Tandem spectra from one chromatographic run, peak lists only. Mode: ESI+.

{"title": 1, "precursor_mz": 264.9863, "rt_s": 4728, "mzs": [207.0034,221.9926,222.9768,223.9783,224.9792,241.9877,247.2426,264.9870], "intensities": [36,71,999,254,28,22,32,529]}

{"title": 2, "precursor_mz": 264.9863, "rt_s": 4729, "mzs": [81.0830,95.0974,97.0887,105.0515,109.1191,121.0596,135.1172,137.1220,139.0499,149.1601,151.0829,163.1837,165.1931,177.0395,179.2161,181.1199,190.9816,195.2379,201.1761,204.1438,205.1675,206.1633,207.0778,208.1644,209.1317,218.1553,219.2049,221.2139,222.1646,223.1234,229.2511,236.2193,237.1147,246.1823,247.2120,248.1241], "intensities": [25,72,34,25,51,34,110,62,35,50,76,57,40,81,37,85,66,26,31,61,135,33,113,39,29,36,62,40,50,58,30,29,28,212,999,70]}

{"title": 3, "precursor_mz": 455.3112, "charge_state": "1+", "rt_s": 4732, "mzs": [121.1108,151.0902,179.1454,197.0991,207.0691,213.1985,267.1358,269.1523,273.1713,295.3041,301.3754,315.2979,325.2418,329.1848,348.9859,359.1360,367.3219,370.0301,371.0722,373.1586,377.3470,381.1684,392.2068,395.1834,395.9911,397.2057,399.3098,411.1925,412.2200,413.4133,419.2848,423.4311,436.4607,437.3514,438.4290,447.0204], "intensities": [54,57,56,54,55,83,111,82,114,69,66,294,125,138,52,98,126,107,192,224,81,169,60,539,79,254,95,117,60,140,146,76,95,999,250,145]}

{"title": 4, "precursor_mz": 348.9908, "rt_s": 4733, "mzs": [97.0226,109.1388,148.9628,163.0820,165.1490,167.0254,186.9625,191.0174,221.1083,232.9868,235.1127,247.0806,250.2995,261.0922,264.0396,265.1554,266.9802,275.2170,277.1734,286.2859,287.1327,288.1039,289.0992,290.1049,291.1385,293.3530,303.2738,304.1673,305.1878,307.3190,313.3065,314.2931,321.2464,330.3094,331.2489,332.2197], "intensities": [56,36,44,63,42,59,48,71,63,94,69,63,39,68,69,43,88,66,55,44,41,63,379,89,231,38,165,49,61,105,69,91,72,159,999,194]}

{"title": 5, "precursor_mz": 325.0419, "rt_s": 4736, "mzs": [95.0485,123.0578,137.1139,152.0904,165.0987,177.1163,179.1212,180.1585,181.0609,183.1454,191.1142,193.1689,209.0538,219.1494,221.1389,236.1665,237.2124,239.1558,243.1489,249.1273,251.1449,261.0037,263.9086,265.0663,266.1516,267.0831,268.1796,269.2055,278.2105,279.1886,282.2221,283.1597,289.3304,306.2727,307.2673,308.2306], "intensities": [35,58,49,27,30,35,53,34,156,27,30,76,29,43,30,24,94,37,34,45,93,26,126,560,82,264,28,32,23,49,37,105,153,250,999,106]}

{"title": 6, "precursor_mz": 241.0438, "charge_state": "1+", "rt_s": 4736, "mzs": [122.9706,138.0006,138.9844,139.9686,139.9974,140.9813,141.9652,158.0080,162.9864,162.9926,163.9686,163.9975,165.9656,177.0085,180.9948,181.0239,181.1701,181.9791,182.0086,182.9918,183.1579,187.0035,199.0346,213.9926], "intensities": [42,23,30,266,999,127,55,101,29,34,185,409,58,127,97,416,70,489,77,497,20,56,46,27]}

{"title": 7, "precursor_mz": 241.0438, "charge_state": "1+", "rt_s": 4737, "mzs": [123.0829,180.0785,181.0379,181.9789,183.0750,198.1524,199.0269,200.0984,205.2294,223.1888], "intensities": [22,30,999,383,68,25,75,28,85,310]}

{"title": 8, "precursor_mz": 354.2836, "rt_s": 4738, "mzs": [103.0524,175.0719,182.1215,266.2337,267.1906,294.3134,295.2433,296.1976,297.2035,318.2882,319.3519,336.3477,337.3206], "intensities": [999,546,24,29,21,63,33,36,31,20,28,186,305]}

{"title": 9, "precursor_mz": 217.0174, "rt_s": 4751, "mzs": [59.0400,107.0155,115.0087,155.0970,157.0455,157.9775,159.0782,161.1327,173.0671,175.0521,175.9656,181.1911,189.1540,198.2212,199.0559,200.1720], "intensities": [286,30,66,379,999,120,29,38,421,128,91,26,72,47,443,33]}

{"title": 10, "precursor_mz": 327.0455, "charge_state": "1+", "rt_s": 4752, "mzs": [98.9839,141.9962,152.0621,153.0699,163.0350,165.9965,171.0804,183.0204,197.0791,215.0255,223.9946,224.9790,228.0935,229.1009,233.0361,249.9742,251.0473,253.1404,266.0052,266.9867,267.0116,267.9943,269.0846], "intensities": [203,58,34,155,27,27,34,23,25,65,380,999,43,70,252,131,131,23,117,778,150,52,24]}

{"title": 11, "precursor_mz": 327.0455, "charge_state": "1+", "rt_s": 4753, "mzs": [89.0540,123.0107,133.0125,137.0529,164.1845,165.1406,175.0147,177.1382,181.0685,183.0642,195.2033,197.0217,203.0844,211.1636,221.1965,227.2010,229.2206,239.1608,245.0956,251.0085,253.1273,265.2823,266.1595,267.0346,268.1718,269.0078,281.2538,282.2307,283.1751,284.0529,285.2052,291.2288,299.2158,308.2885,309.1991,310.2356], "intensities": [41,51,85,100,39,30,81,38,75,141,28,187,40,36,31,31,38,82,168,526,107,36,166,999,101,171,48,29,63,62,120,93,49,249,520,140]}

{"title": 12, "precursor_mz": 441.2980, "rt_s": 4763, "mzs": [185.0504,193.0354,211.0483,237.1019,239.1354,251.0654,253.0913,259.1133,267.1311,269.1588,273.2447,283.1555,289.1039,301.2628,309.1960,311.1169,315.1505,323.2282,339.2736,353.1585,355.3032,357.1937,359.1725,367.2435,381.2491,382.2794,383.2468,385.1506,397.2393,398.2697,399.2544,405.3870,422.8394,423.4625,424.4183,432.0671], "intensities": [134,73,52,88,61,80,66,290,58,100,75,68,61,102,211,169,304,55,80,157,57,133,233,133,813,204,344,125,70,55,129,59,187,999,161,69]}

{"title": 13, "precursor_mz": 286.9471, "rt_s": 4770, "mzs": [104.9922,177.0676,204.8610,208.0324], "intensities": [999,123,24,32]}

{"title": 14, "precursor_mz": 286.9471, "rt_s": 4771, "mzs": [104.9316,123.0726,147.1477,152.1071,155.0370,159.0347,161.1180,177.1058,183.1993,195.0908,196.2388,203.1898,205.0151,212.0741,215.2724,217.2750,226.1537,227.1087,228.1229,228.9476,230.1818,240.0576,241.1652,243.2107,243.9764,245.0978,250.0561,251.3177,268.1472,269.1670,270.0676], "intensities": [999,20,23,34,34,40,31,49,31,23,35,25,203,29,42,42,98,216,70,187,36,28,56,42,54,91,44,40,272,339,125]}

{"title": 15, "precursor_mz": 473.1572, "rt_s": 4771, "mzs": [103.0752,104.9922,116.9675,128.1275,177.1244,181.0838,188.9653,195.0362,205.9641,237.0830,288.8237,296.9474,320.9705,343.1679,361.1572,399.2005,414.8861,417.2194,430.7310,455.2781], "intensities": [93,174,44,24,34,38,24,734,37,500,27,43,52,30,335,50,36,999,30,39]}

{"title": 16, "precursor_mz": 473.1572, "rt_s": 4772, "mzs": [194.9645,237.0397,253.1852,267.1907,287.0719,289.0830,311.2643,325.3997,357.0273,388.1557,411.4587,413.3028,414.4505,415.2387,417.2598,437.4122,454.4202,455.3897,456.3674], "intensities": [94,999,23,23,33,24,21,20,20,31,40,114,44,77,618,32,108,164,79]}

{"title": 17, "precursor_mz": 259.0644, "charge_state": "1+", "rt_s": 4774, "mzs": [90.0742,94.9695,100.0188,111.0620,115.0328,123.0624,129.0653,132.9928,134.9717,137.0551,138.0106,155.0247,156.8658,163.0640,171.1539,173.0478,173.8705,176.0360,177.0843,184.0234,185.1218,195.2144,199.1392,201.2093,202.1695,203.0948,213.1659,215.0896,216.1644,216.9728,224.1511,228.9265,231.2101,240.2529,241.2012,242.1099], "intensities": [48,46,46,82,48,74,42,35,35,41,47,34,267,47,58,41,38,57,185,75,200,60,330,85,88,66,170,83,168,999,41,57,63,310,959,225]}

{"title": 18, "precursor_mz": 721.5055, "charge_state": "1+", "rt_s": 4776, "mzs": [183.9731,453.2785,463.3806,465.3840,521.5146,533.5483,547.4874,562.6406,563.4448,574.8328,575.5839,579.2289,580.5940,585.7331,591.3513,597.6000,606.4100,633.5591,636.2164,637.2516,639.6561,649.2817,658.7686,660.7534,661.4676,662.4229,663.5195,664.5944,665.6942,677.4318,679.5833,685.4425,686.5315,702.8069,703.7343,704.6342], "intensities": [465,78,79,97,116,76,86,80,77,83,126,107,100,120,78,236,104,218,311,160,204,85,98,87,628,120,529,92,100,217,121,367,118,291,999,242]}

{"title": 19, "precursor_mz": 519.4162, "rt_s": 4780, "mzs": [221.0803,277.0959,281.2208,362.0447,365.2389,377.2852,396.1079,405.3250,415.3960,417.4994,420.3213,431.2123,433.9597,435.0611,437.0538,443.2983,445.3395,457.4709,458.2754,459.3564,460.4562,461.3126,462.3055,473.2201,475.3740,476.3021,477.3069,478.2922,483.4172,484.3562,487.4431,489.0979,491.5756,501.4526,502.4658,510.3404], "intensities": [36,36,35,32,34,37,34,39,39,60,48,68,131,139,101,56,92,58,40,379,62,424,46,79,71,49,57,41,66,48,40,52,50,999,196,33]}

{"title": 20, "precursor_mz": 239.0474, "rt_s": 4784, "mzs": [116.9681,117.9714,134.9789,135.9819,138.0006,138.9846,156.0115,162.0007,179.0271,180.0114,180.9952,182.1541,195.0363,196.0398,196.1692,197.0406,222.1857], "intensities": [605,271,35,21,492,42,50,226,439,41,303,79,464,999,22,291,39]}

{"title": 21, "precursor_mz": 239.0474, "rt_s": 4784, "mzs": [124.1505,133.0243,178.2180,178.9608,180.9916,182.0791,193.1337,194.9669,195.9711,196.9879,203.0886,220.1316,221.1021,222.1049], "intensities": [20,29,47,747,42,34,23,513,999,255,26,26,220,37]}

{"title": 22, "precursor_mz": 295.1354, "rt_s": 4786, "mzs": [109.0707,123.1657,137.0764,139.0955,140.0872,141.0984,149.0850,151.1478,159.1528,165.1290,177.1313,178.9989,181.0752,195.1474,199.1736,205.1430,207.0945,213.0667,217.2642,221.2377,225.1432,231.1918,233.1538,235.1543,236.2810,237.1240,238.2113,239.3032,249.2115,250.2537,251.1606,253.2523,259.3278,267.2308,277.2263,278.1748], "intensities": [33,70,44,30,34,27,45,49,44,26,58,150,30,26,31,39,91,23,29,109,26,78,46,321,47,273,40,29,64,25,31,110,106,51,999,122]}

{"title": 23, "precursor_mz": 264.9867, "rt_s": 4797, "mzs": [71.0454,81.0592,83.0013,95.0422,97.0928,105.0784,108.9678,111.1244,121.1345,123.1114,125.0379,135.0892,137.0415,139.1365,141.1055,149.0184,163.1146,165.1212,173.0227,177.0119,181.1397,191.2347,195.2502,204.1292,205.0231,206.1550,207.1107,208.0076,219.2018,222.1439,223.2056,229.1415,237.2433,246.2005,247.1813,248.1224], "intensities": [24,66,29,67,35,30,47,45,36,75,30,58,56,28,26,70,42,59,36,107,73,52,47,47,107,57,140,21,92,35,62,33,64,187,999,43]}

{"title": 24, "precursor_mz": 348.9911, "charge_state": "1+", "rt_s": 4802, "mzs": [121.0092,123.0180,137.1166,138.0725,149.1452,163.0439,179.0852,181.0703,187.1087,193.1565,209.2371,211.2524,219.1592,233.2107,247.0210,249.2598,252.2797,261.2612,264.2329,267.1099,273.2158,275.3006,279.3426,285.2305,288.1972,289.2565,291.1130,293.2841,304.2611,305.2313,307.2010,313.3008,321.3109,330.3302,331.3549,340.3982], "intensities": [40,60,65,42,78,88,88,48,106,104,48,41,75,84,44,39,41,71,45,189,38,46,37,42,38,213,218,124,86,71,102,71,48,199,999,41]}

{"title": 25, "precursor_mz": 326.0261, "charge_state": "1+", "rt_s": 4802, "mzs": [222.9937,223.9785,224.9790,265.0048,266.0061,266.9895], "intensities": [35,85,371,33,425,999]}

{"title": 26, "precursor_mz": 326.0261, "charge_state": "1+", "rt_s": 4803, "mzs": [83.0919,86.0822,123.0573,179.1242,181.1233,182.1974,183.2126,193.1639,194.1246,203.1589,207.2413,211.2201,237.1456,238.2643,239.1676,242.2011,243.0611,244.1444,247.2371,251.1960,252.1579,263.2436,265.1971,266.0622,267.0970,268.2336,280.2363,282.3182,283.3497,284.2871,290.3236,291.2801,298.3294,307.3344,308.3338,309.2589], "intensities": [46,48,65,52,84,53,69,122,79,67,45,47,68,71,50,56,48,52,68,123,82,100,345,999,361,193,130,106,55,138,48,51,79,796,697,208]}

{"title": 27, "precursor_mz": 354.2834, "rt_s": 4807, "mzs": [103.0113,175.0112,272.0164,294.1914,295.0944,296.1641,319.3061,336.1815,337.2188], "intensities": [999,458,23,77,38,37,22,200,235]}

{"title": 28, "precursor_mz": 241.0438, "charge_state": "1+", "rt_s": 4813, "mzs": [125.1179,153.1945,179.1710,180.1627,181.0191,181.9388,183.0884,195.2439,197.1793,198.0882,199.0653,205.1662,222.1979,223.1681,224.1553], "intensities": [20,28,20,70,999,409,59,35,21,24,80,85,108,362,22]}

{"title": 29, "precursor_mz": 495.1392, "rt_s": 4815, "mzs": [259.0650,383.1408,439.2034], "intensities": [999,119,484]}

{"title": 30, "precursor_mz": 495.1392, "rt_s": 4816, "mzs": [259.0030,349.3924,383.1861,406.3740,410.0058,413.3043,421.2941,435.3273,436.4124,437.2886,439.2085,449.3940,459.4672,476.4731,477.4015,478.4571], "intensities": [999,20,87,22,23,69,22,111,39,35,909,25,36,109,246,30]}

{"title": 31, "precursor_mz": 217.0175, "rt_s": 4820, "mzs": [59.0809,100.9833,107.1303,114.0322,114.9996,129.0183,132.9913,154.9926,156.0865,157.0705,157.9017,161.1228,173.1649,175.2139,180.2288,189.1994,198.9560,199.9738], "intensities": [194,21,33,54,98,106,23,251,29,999,96,45,478,108,40,31,418,48]}

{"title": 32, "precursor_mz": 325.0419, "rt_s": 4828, "mzs": [123.0542,136.9619,153.0254,167.1040,177.1650,179.0804,181.0644,193.0495,197.1457,207.2154,209.2588,211.1447,219.1534,223.2096,237.1404,239.0670,243.1714,247.1990,251.1302,263.2106,264.1156,265.0470,266.0552,267.0526,269.2671,271.2723,279.2738,282.2886,283.2371,284.0900,289.2418,293.1972,297.3190,306.2370,307.2348,308.3652], "intensities": [44,36,34,34,76,47,125,93,43,44,70,73,30,30,62,37,82,39,102,72,115,737,219,254,38,60,138,73,115,30,173,29,34,459,999,52]}

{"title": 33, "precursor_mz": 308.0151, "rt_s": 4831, "mzs": [137.0274,148.9165,162.0084,163.1604,164.1147,177.9940,179.1442,185.0263,188.0565,194.9959,199.1689,209.0974,211.1134,221.2271,232.0930,234.2236,237.2686,247.1227,248.1819,249.1639,250.1375,251.1504,252.2138,262.1675,263.2223,264.2633,265.2702,266.1923,267.0281,271.2588,272.2659,279.2708,280.2239,289.1603,290.1996,291.2514], "intensities": [52,50,62,70,35,251,58,32,40,43,63,34,40,38,32,40,40,133,344,253,218,186,57,50,154,94,125,110,273,34,102,81,86,371,999,317]}

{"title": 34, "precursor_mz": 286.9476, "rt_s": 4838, "mzs": [97.0045,104.9493,128.9756,137.1110,139.0652,149.0674,155.0846,156.0440,161.1087,168.1090,169.1646,177.1200,179.1399,187.1828,197.1724,202.1427,203.2169,205.0383,211.2426,213.1685,217.1968,222.9348,227.2029,227.9624,229.0839,230.2037,241.2519,243.1619,244.0594,245.2388,246.2198,250.2057,251.2550,269.2511,270.1946], "intensities": [26,999,41,26,27,80,57,26,25,28,32,46,28,41,34,21,29,179,24,69,25,45,120,33,256,43,110,58,97,130,31,30,55,360,71]}

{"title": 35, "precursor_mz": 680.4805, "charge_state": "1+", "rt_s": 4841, "mzs": [311.2433,338.3182,356.4270,357.3888,494.4106,495.2410,509.1700,519.5425,525.4350,568.3910,575.0313,578.4960,582.6116,593.5641,594.2533,595.3920,596.3528,598.2158,599.2424,603.5634,606.4604,608.5294,618.5881,620.4398,621.3818,622.5601,623.5093,624.4848,635.3894,637.8066,638.5574,644.5674,645.6472,661.9551,662.6582,663.5803], "intensities": [84,73,65,103,61,96,122,63,63,153,95,64,63,77,63,275,75,70,155,94,103,85,60,506,281,429,126,380,69,74,65,147,174,224,999,475]}

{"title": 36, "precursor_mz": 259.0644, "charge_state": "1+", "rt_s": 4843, "mzs": [58.0888,69.9343,83.0756,86.9969,97.0486,99.9465,113.1314,122.0861,132.9840,137.1530,139.1554,147.1540,148.1634,152.0221,155.0470,157.0056,160.9680,171.1409,174.0922,175.1671,177.0638,182.2167,199.1894,201.0492,205.0873,211.1246,212.2565,215.2307,217.1141,217.9703,223.2234,229.1336,231.2742,240.2834,241.1881,242.1427], "intensities": [22,43,24,37,47,34,28,34,34,85,44,28,59,24,21,333,23,81,34,38,92,75,271,109,41,46,63,166,999,26,89,51,155,268,773,231]}

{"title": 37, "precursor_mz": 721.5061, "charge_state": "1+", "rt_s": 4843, "mzs": [90.0729,111.9081,117.1237,118.1206,124.9222,135.0163,159.8670,184.0735,185.0777,213.9590,213.9655,265.1032,400.9919,402.3563,502.6598,627.8901,628.8797], "intensities": [36,32,34,32,36,30,33,999,140,28,28,42,39,35,34,33,39]}

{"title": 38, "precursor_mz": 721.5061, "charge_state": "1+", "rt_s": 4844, "mzs": [184.0534,185.0597,397.4136,437.4584,525.1282,547.7740,575.5300,579.6308,589.5978,594.7076,597.6104,603.7092,605.3582,615.4761,619.2402,623.8443,632.5265,633.5318,636.5524,637.2396,639.4382,645.7295,658.7393,660.8455,661.5652,662.8149,663.6179,664.8833,676.2582,677.7917,678.6887,685.8060,702.7808,703.7848,704.7009,712.4422], "intensities": [386,82,51,66,51,53,75,88,54,54,153,63,57,70,106,52,57,83,71,121,268,54,64,159,539,130,247,58,60,103,82,81,245,999,213,56]}

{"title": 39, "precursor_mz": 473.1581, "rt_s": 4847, "mzs": [90.1001,103.0757,104.9920,116.9680,181.0857,194.8434,195.0361,205.0432,211.0944,216.2021,237.0829,250.0790,267.1161,281.0109,296.9423,303.3491,305.0931,320.9639,325.1649,361.1564,363.1712,391.2142,399.1903,417.2188,456.0815], "intensities": [26,108,156,220,55,39,999,37,45,38,210,41,41,30,71,29,148,53,38,625,36,31,33,569,32]}

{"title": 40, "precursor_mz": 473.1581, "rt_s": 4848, "mzs": [194.8982,236.9934,255.1051,267.1619,283.1580,287.0145,288.9434,315.0943,325.2105,331.1450,341.1607,353.3064,361.2669,385.2999,386.2574,388.4734,390.8653,412.4967,413.1739,414.2570,415.1615,417.2305,429.2325,431.1620,437.4120,454.5085,455.3197,456.2927,464.0623], "intensities": [125,999,20,31,24,27,21,46,22,23,23,24,38,41,35,47,52,33,146,31,112,740,22,29,37,72,282,99,23]}

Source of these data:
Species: Homo sapiens
Acquired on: LTQ Orbitrap Velos
Preparation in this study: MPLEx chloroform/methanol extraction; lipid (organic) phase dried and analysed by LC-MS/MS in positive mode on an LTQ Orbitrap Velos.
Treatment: MERS-CoV delta4b mutant infection
Material: Calu-3 2B4 cells
Method: lipidomics, positive mode
Time: 12 hours
Study: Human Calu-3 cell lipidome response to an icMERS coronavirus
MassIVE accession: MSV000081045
